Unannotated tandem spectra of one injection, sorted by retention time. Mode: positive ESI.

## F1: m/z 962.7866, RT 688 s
strong (>30%): 309.278 311.293
medium (5-30%): 307.263 310.281 312.296 328.293 355.317 429.276 607.565 727.487 958.655 960.125 960.621 962.779

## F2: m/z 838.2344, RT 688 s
strong (>30%): 241.092 299.061 300.060 301.059 355.070 356.069 357.067
medium (5-30%): 221.083 225.042 239.096 240.093 358.070 415.034 417.035

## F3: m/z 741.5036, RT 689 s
strong (>30%): 741.497
medium (5-30%): 195.007 441.235 504.351 577.523 599.500 600.499 659.440 679.452 697.473 709.544 739.569
weak (<5%): 227.213 263.134

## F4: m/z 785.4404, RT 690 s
strong (>30%): 727.487 728.484
medium (5-30%): 431.135 491.355 620.518 630.458 705.498 725.543 726.543 727.609 729.489 729.992 751.574 783.864

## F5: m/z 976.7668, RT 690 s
strong (>30%): 283.263 307.264
medium (5-30%): 281.248 284.265 308.267 309.278 333.196 341.128 351.290 727.471 972.664 973.683 974.683 976.754

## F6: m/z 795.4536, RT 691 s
strong (>30%): 795.449
medium (5-30%): 267.145 452.244 670.419 705.516 725.538 726.557 727.495 728.475 728.700 729.486 731.601 739.556 793.497

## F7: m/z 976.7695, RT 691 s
strong (>30%): 283.263 307.261 972.665
medium (5-30%): 281.252 282.755 284.265 285.270 333.278 430.294 436.059 439.335 727.495 973.673 974.663

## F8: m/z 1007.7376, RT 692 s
strong (>30%): 309.278 1007.733
medium (5-30%): 307.260 308.265 310.283 311.290 406.182 1003.234 1005.237 1005.700
weak (<5%): 300.189 1003.761 1004.253 1006.233

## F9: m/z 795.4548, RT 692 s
strong (>30%): 795.454
medium (5-30%): 195.128 256.237 311.291 413.376 725.533 727.479 727.558 747.471 758.593 792.582 793.501 793.554 793.774

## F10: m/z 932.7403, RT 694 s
strong (>30%): 283.262 307.261
medium (5-30%): 284.268 308.266 309.280 932.739
weak (<5%): 281.244 285.260 306.243 307.305 310.286 503.230 725.545 762.576

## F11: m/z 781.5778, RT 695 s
strong (>30%): 781.580
medium (5-30%): 483.295
weak (<5%): 227.185 309.276 327.076 328.295 539.364 593.376 607.392 720.519 726.534 727.489 728.485 741.502

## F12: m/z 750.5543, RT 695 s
strong (>30%): 705.501 706.516 748.476 750.551
medium (5-30%): 191.152 247.081 311.293 350.249 579.370 580.378 646.716 675.534 709.545 747.712

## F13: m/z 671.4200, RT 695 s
strong (>30%): 671.421
medium (5-30%): 339.293 352.306 371.308 385.307 523.384 559.472 566.818 615.593 616.579 656.493 668.603 669.529 669.648

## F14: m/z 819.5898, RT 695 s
strong (>30%): 819.588
medium (5-30%): 255.228 271.092 281.267 294.978 313.201 357.063 705.511 707.668 729.531 749.531 815.693 816.545 817.580

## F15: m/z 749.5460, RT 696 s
strong (>30%): 706.508 749.550
medium (5-30%): 216.184 279.087 312.296 316.187 327.067 347.186 365.170 591.385 695.478 705.501 747.542 747.732

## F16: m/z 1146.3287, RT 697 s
strong (>30%): 355.070 371.099 429.090 430.089
medium (5-30%): 239.093 281.053 356.072 357.065 359.023 372.099 373.099 431.089 445.116 503.104

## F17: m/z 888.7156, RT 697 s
strong (>30%): 283.261 307.261
medium (5-30%): 281.246 284.267 285.266 308.264 309.278 310.279 705.493 728.481 885.654 886.671 888.703
weak (<5%): 282.249

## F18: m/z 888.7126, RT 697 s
strong (>30%): 283.262 307.263
medium (5-30%): 281.246 284.267 308.270 309.277 885.652 888.706
weak (<5%): 210.180 285.269 352.297 378.361

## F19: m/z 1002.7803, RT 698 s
strong (>30%): 307.263 309.278
medium (5-30%): 289.251 308.269 310.283 349.272 351.287 1000.718 1002.776
weak (<5%): 178.114 305.258 310.794 311.292 359.030

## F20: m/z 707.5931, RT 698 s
strong (>30%): 411.321 453.221 579.360 580.359 704.561 705.499 705.567 707.587
medium (5-30%): 327.081 375.301 376.284 393.311 429.328 430.330

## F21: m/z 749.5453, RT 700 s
strong (>30%): 749.548
medium (5-30%): 197.080 747.563
weak (<5%): 175.154 205.047 305.096 343.160 349.261 450.241 461.264 505.324 692.686 705.496 746.661

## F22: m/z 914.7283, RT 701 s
strong (>30%): 307.263 309.278
medium (5-30%): 308.265 310.282
weak (<5%): 351.286 914.734

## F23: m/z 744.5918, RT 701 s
strong (>30%): 197.079 741.500 742.495
medium (5-30%): 179.084 195.105 198.080 205.083 219.105 231.101 235.094 263.127 349.239 466.465 741.580

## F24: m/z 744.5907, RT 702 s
strong (>30%): 197.082 741.499 742.501
medium (5-30%): 187.142 196.067 198.085 199.072 201.161 217.122 219.103 235.097 261.147 473.353 741.573

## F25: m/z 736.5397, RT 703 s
strong (>30%): 593.374 719.510 720.518
medium (5-30%): 207.209 209.153 271.109 437.279 453.214 467.239 579.361 580.362 581.360 594.379 721.538

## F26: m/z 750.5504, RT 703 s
strong (>30%): 750.555
weak (<5%): 262.142 356.210 430.254 515.449 533.841 570.717 625.824 660.335 705.500 706.520 709.406 719.472 746.705

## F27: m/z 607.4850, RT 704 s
strong (>30%): 215.046 271.108
medium (5-30%): 206.017 216.048 217.053 252.210 272.108 289.119 355.061 508.212 549.364 559.332 604.573 605.578

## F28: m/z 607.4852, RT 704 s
strong (>30%): 215.047 271.112
medium (5-30%): 187.155 208.097 242.275 270.229 272.115 289.113 366.337 419.004 603.570 604.478 605.521 605.590

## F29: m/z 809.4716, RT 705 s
strong (>30%): 806.620 809.467
medium (5-30%): 742.498 749.546 750.563 788.483 805.621 807.622
weak (<5%): 281.226 311.286 741.479 805.537 805.725 807.521

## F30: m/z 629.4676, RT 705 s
strong (>30%): 489.308 629.470
medium (5-30%): 266.993 293.090 294.091 333.293 349.151 355.073 433.252 489.365 490.309 526.436 615.517 627.577

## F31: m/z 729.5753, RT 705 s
strong (>30%): 727.480
medium (5-30%): 234.116 729.570
weak (<5%): 430.349 712.565

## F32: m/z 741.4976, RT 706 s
strong (>30%): 741.496
weak (<5%): 195.003 197.079 267.094 577.521 580.370 581.362 595.379 599.504 697.471 708.524 709.548 720.520 721.527

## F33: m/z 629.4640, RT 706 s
strong (>30%): 349.155 489.313 490.316 629.461
medium (5-30%): 203.129 249.158 265.186 265.257 419.234 548.374 572.370 585.530 626.586 626.630

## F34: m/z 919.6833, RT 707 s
strong (>30%): 919.683
medium (5-30%): 307.264 309.276 310.281 311.296 362.152
weak (<5%): 215.162 215.196 237.077 308.266 311.116 317.153 747.511 917.665

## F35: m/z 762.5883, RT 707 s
strong (>30%): 650.457 705.497 725.540 726.544 762.593
medium (5-30%): 225.053 306.126 453.221 492.331 538.334 579.358 727.540 759.644 760.538

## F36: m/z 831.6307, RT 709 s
strong (>30%): 831.630
weak (<5%): 257.097 267.085 285.101 299.058 307.256 308.265 309.281 310.281 355.080 705.502 705.539 762.490 811.425

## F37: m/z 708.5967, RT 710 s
strong (>30%): 375.301 411.320 429.329
medium (5-30%): 233.224 365.312 376.285 393.310 394.292 412.321 430.337 705.442 705.573 706.468 708.597

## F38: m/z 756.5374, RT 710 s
strong (>30%): 224.038
medium (5-30%): 187.138 209.016 217.121 225.039 283.261 290.082 307.270 348.154 552.354 725.534 753.600 754.591 754.876

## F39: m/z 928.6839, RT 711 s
strong (>30%): 928.687
medium (5-30%): 224.123 300.055 313.093 325.158 362.169 382.188 741.497 814.539 925.760 926.666 926.719
weak (<5%): 316.150 831.632

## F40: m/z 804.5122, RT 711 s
strong (>30%): 283.265 557.274 683.420 684.425 709.445 741.495 787.489 788.488
medium (5-30%): 229.013 311.288 710.442 719.509 743.499 802.551

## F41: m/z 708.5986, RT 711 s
strong (>30%): 375.302 393.305 411.319 412.321 429.332 705.557 708.603
medium (5-30%): 365.314 394.292 430.332 453.220 579.358 705.451 706.472

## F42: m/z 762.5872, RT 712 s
strong (>30%): 725.543 726.547 762.592
medium (5-30%): 226.038 362.189 603.531 650.457 651.463 705.504 706.430 727.430 727.553 760.535 760.698

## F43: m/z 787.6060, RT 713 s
strong (>30%): 787.603
medium (5-30%): 725.543 726.540 727.496 751.556 785.549
weak (<5%): 327.225 371.234 458.157 557.270 663.461 719.649 752.560 783.862

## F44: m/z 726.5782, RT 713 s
strong (>30%): 194.025 196.099 279.222 301.212 319.223 429.271 580.367 581.370 585.494 615.493 616.489 663.500 684.459 706.506

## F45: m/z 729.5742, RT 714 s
strong (>30%): 727.482 729.569
medium (5-30%): 196.092 321.240 446.241 585.482 586.486 591.498 615.497 685.432 713.539 726.485 726.541 727.609

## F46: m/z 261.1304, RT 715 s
strong (>30%): 261.132
medium (5-30%): 178.119 230.113

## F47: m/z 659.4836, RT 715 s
strong (>30%): 591.496 592.500
medium (5-30%): 201.028 207.982 376.337 439.211 453.228 537.469 547.521 593.499 599.470 643.534 656.625 657.597

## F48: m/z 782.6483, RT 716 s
strong (>30%): 307.262 309.277 741.509
medium (5-30%): 308.268 310.288 564.391 719.510 720.515 725.546 726.542 741.849 742.514 779.495 779.731

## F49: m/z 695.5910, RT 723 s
strong (>30%): 321.300 399.318 411.351 436.192 537.308 552.491 575.494 576.510 577.516 578.530 678.477 678.575 692.424 693.435

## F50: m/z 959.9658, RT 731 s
strong (>30%): 461.159 463.155 615.163 617.155
medium (5-30%): 364.934 366.925 384.936 462.161 464.159 479.169 553.219 613.152 616.160 618.158

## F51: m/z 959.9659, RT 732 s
strong (>30%): 461.157 463.156 615.166
medium (5-30%): 325.270 364.932 366.927 382.941 462.166 465.152 597.153 617.170 618.158 619.163 696.644

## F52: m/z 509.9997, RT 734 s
strong (>30%): 327.081 386.475 443.184 443.684
medium (5-30%): 225.977 231.948 290.932 322.870 352.258 386.981 387.803 442.479 443.394 451.999

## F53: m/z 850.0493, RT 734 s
strong (>30%): 808.001
medium (5-30%): 250.938 299.257 311.258 523.467 551.509 568.748 603.630 661.553 724.887 761.199 809.002 814.515 822.005

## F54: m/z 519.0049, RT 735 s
strong (>30%): 395.482 424.474
medium (5-30%): 250.942 331.050 336.062 390.112 411.304 433.472 433.946 442.474 451.489 451.701 473.177 480.482

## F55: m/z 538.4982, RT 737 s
strong (>30%): 242.910 317.945 327.977 359.810 371.857 407.304 422.067 424.475 442.486 460.530 472.710 480.484 498.483 506.940

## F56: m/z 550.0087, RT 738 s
strong (>30%): 183.977 232.932 318.841 338.006 341.941 376.047 411.163 423.451 433.952 453.955 466.740 512.097 523.958 545.954

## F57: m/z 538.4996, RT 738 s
strong (>30%): 214.920 294.980 332.326 335.062 350.885 370.943 378.797 386.476 424.484 432.474 433.475 442.497 453.968 455.161

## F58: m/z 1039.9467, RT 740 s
strong (>30%): 977.962 995.953 1021.933 1022.942 1039.941
medium (5-30%): 198.927 448.916 749.599 922.029 975.950 996.013 996.972 1005.982 1013.963

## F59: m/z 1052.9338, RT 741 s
strong (>30%): 921.999 1011.914 1029.904 1031.911 1047.943 1049.922
medium (5-30%): 226.046 488.188 547.662 680.931 854.239 985.577 1013.883 1030.917

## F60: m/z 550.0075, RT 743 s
strong (>30%): 230.904 301.060 325.843 335.398 340.016 399.476 415.981 420.493 423.467 424.975 432.457 492.840 517.051 523.946

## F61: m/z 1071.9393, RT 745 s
strong (>30%): 922.004 943.993 1011.934 1029.907 1047.924 1048.938
medium (5-30%): 289.237 523.816 849.094 1009.895 1012.920 1031.911 1035.910 1069.985

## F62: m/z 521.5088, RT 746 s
strong (>30%): 186.038 334.141 365.271 377.466 382.329 386.473 386.974 395.484 404.986 424.487 425.483 442.488 480.468 508.000

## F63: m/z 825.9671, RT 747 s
strong (>30%): 825.971
medium (5-30%): 249.807 279.994 396.159 484.773 496.839 573.195 576.725 594.741 617.850 679.966 693.961 694.013 823.010

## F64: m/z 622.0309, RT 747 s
strong (>30%): 622.024
medium (5-30%): 210.929 369.921 380.825 382.900 408.454 415.942 427.951 428.749 474.711 495.783 502.327 516.262 532.971

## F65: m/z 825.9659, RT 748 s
strong (>30%): 825.971
medium (5-30%): 271.135 361.317 424.846 492.911 524.247 610.309 613.300 622.364 666.217 675.836 679.603 694.004 767.064

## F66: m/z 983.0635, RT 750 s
strong (>30%): 922.012
medium (5-30%): 239.098 368.815 490.859 540.007 566.822 620.244 692.766 741.046 788.826 903.022 922.998 923.044 950.986

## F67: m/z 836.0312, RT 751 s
strong (>30%): 808.001 836.043
medium (5-30%): 192.028 268.980 355.065 457.913 467.992 527.785 561.084 577.795 663.861 664.838 677.678 711.334

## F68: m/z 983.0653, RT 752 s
strong (>30%): 922.000 943.999
medium (5-30%): 471.420 673.098 703.788 708.822 725.790 778.046 784.602 811.711 820.740 847.034 915.897 923.013

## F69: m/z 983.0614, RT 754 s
strong (>30%): 922.011 923.008
medium (5-30%): 364.917 450.438 571.974 741.557 753.317 774.631 794.311 839.776 867.543 929.524 943.996 945.392

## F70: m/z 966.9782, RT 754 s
strong (>30%): 922.017
medium (5-30%): 173.077 384.371 436.392 559.892 753.900 775.646 827.627 838.668 838.727 922.181 923.017 949.966 966.966

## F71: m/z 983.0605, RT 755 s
strong (>30%): 922.008 923.012
medium (5-30%): 402.053 529.130 553.027 603.774 664.202 688.706 690.722 701.355 781.262 798.690 820.011 835.200

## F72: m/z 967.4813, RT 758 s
strong (>30%): 922.014
medium (5-30%): 510.500 519.502 601.015 647.790 685.358 701.919 804.895 849.091 865.318 903.042 923.015 923.410 950.435

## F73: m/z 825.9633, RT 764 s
strong (>30%): 825.966
medium (5-30%): 409.021 453.965 478.927 494.841 504.835 549.026 600.718 600.923 615.823 628.811 722.121 748.617 824.044

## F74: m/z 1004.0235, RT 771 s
strong (>30%): 943.991
medium (5-30%): 453.671 599.760 614.836 622.904 624.817 655.405 670.671 749.853 800.569 921.991 922.102 944.387 944.994

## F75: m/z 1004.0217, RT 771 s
strong (>30%): 943.995
medium (5-30%): 436.897 488.439 504.818 524.935 568.820 708.569 709.646 725.807 779.589 795.494 922.015 922.062 945.010

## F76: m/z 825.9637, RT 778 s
strong (>30%): 825.965
medium (5-30%): 302.939 366.941 464.871 476.788 488.831 581.939 590.974 604.658 635.037 659.633 674.731 709.671 822.027

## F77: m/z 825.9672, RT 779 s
strong (>30%): 825.969
medium (5-30%): 352.934 512.865 522.745 535.867 540.698 602.950 604.856 622.938 628.091 694.004 822.006 823.049
weak (<5%): 693.966

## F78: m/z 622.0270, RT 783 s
strong (>30%): 622.027
medium (5-30%): 331.955 342.964 351.954 359.804 371.012 404.867 457.875 459.866 476.966 494.957 513.795 519.493 560.906

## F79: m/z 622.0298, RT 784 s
strong (>30%): 622.029
medium (5-30%): 325.157 332.942 339.222 375.051 385.909 409.497 477.977 480.823 481.965 487.306 491.208 499.380 540.009

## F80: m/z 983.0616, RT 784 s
strong (>30%): 922.012 943.985
medium (5-30%): 233.209 335.117 389.439 413.853 436.729 649.781 659.773 761.711 768.446 790.016 923.014 923.495

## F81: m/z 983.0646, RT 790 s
strong (>30%): 922.007
medium (5-30%): 424.349 448.933 522.739 646.809 652.552 732.782 750.807 767.700 808.596 845.518 923.009 924.009 943.969

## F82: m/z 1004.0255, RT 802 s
strong (>30%): 943.985
medium (5-30%): 357.306 359.932 367.866 378.917 492.716 614.704 674.768 827.038 830.690 882.005 944.987 945.050 981.928

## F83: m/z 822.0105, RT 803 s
strong (>30%): 822.016
medium (5-30%): 462.985 465.973 517.652 525.830 536.937 556.175 571.992 572.194 606.751 615.854 678.084 739.864 740.613

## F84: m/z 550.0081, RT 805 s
strong (>30%): 170.939 183.963 243.079 270.807 284.846 301.875 320.907 336.908 432.219 432.990 434.503 447.790 450.779 467.231

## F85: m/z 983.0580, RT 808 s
strong (>30%): 842.656 922.019 923.011 943.991
medium (5-30%): 413.428 427.889 668.703 710.647 731.908 843.626 854.673 921.904 924.001 924.052

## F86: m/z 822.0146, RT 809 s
strong (>30%): 583.218 670.721 822.007
medium (5-30%): 468.949 470.469 495.376 564.206 564.759 590.966 594.785 680.725 713.885 724.773 787.952

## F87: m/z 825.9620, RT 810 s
strong (>30%): 825.969
medium (5-30%): 198.967 512.974 540.790 556.964 598.833 606.695 822.000 823.042
weak (<5%): 426.004 545.701 548.901 555.777 693.930

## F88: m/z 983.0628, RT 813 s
strong (>30%): 922.033 922.999 943.971
medium (5-30%): 370.018 393.805 548.745 668.724 675.855 748.338 820.724 828.842 851.537 922.391 945.995

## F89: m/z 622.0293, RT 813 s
strong (>30%): 622.031
medium (5-30%): 175.974 287.052 322.924 331.942 348.917 420.963 477.985 479.056 534.150 540.005 541.003 570.306 573.283

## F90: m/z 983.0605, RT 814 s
strong (>30%): 922.019
medium (5-30%): 296.105 445.861 539.949 656.888 676.811 705.883 737.793 770.182 837.679 922.990 923.062 924.036 943.989

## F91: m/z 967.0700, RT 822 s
strong (>30%): 922.021
medium (5-30%): 434.403 515.912 526.984 533.918 557.984 624.789 654.782 660.827 728.711 763.013 787.530 792.746 804.925

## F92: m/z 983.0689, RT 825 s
strong (>30%): 922.010
medium (5-30%): 454.473 503.094 564.312 640.184 652.775 678.452 699.805 711.837 737.114 738.447 768.514 922.116 944.001

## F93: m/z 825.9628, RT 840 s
strong (>30%): 825.966
medium (5-30%): 227.054 438.706 498.906 508.875 518.900 534.870 629.902 641.873 646.015 693.750 703.712 711.748 821.983

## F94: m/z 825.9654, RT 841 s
strong (>30%): 825.965
medium (5-30%): 245.889 321.279 357.899 372.894 521.839 550.877 570.887 570.975 612.878 725.443 751.006 812.865 822.043

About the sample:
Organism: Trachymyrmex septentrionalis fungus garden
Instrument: maXis
Study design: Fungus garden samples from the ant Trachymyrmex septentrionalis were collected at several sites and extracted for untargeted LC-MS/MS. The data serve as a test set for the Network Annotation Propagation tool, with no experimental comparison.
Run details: material: fungus garden; extract: dichloromethane/methanol; method: C18 reversed phase, ESI, maXis Q-TOF
Data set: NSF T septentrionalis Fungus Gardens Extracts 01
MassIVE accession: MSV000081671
